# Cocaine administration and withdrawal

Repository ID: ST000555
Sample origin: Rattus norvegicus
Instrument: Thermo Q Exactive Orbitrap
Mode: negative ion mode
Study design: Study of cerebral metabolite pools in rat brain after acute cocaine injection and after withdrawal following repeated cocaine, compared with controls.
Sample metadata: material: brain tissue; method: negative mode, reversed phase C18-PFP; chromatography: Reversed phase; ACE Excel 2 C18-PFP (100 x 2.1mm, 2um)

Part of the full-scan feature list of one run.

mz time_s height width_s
954.3 369 1.3e4 6
820.9 369 1.2e4 6
827.6 369 1.1e4 8
465.5 369 9.4e3 4
986.1 369 9.0e3 2
584.8 369 8.9e3 4
819.5 369 8.1e3 9
690.8 369 7.2e3 4
304.3 369 5.9e3 5
728.6 369 1.8e4 8
899.2 369 1.7e4 11
911.2 369 1.6e4 1
829.6 369 1.6e4 5
378.8 369 1.4e4 2
929.3 369 1.4e4 4
966.6 369 1.4e4 7
846.6 369 1.2e4 6
999.7 369 1.1e4 5
823.1 369 1.0e4 4
758.7 369 8.4e3 3
616.7 369 8.4e3 2
880.3 369 6.5e3 12
745.1 369 5.8e3 3
753.2 369 5.8e3 4
964.1 370 1.4e4 3
415.1 370 1.2e4 8
949.9 370 1.2e4 3
615.5 370 1.1e4 3
893.5 370 9.5e3 6
684.1 370 8.5e3 3
702.6 370 8.4e3 12
664.7 370 7.7e3 9
254.4 370 7.0e3 4
813.9 370 6.8e3 3
694.5 370 6.1e3 8
583.6 370 1.9e4 5
835.8 370 1.5e4 7
972.7 370 1.4e4 3
773.6 370 1.1e4 7
919.9 370 1.1e4 4
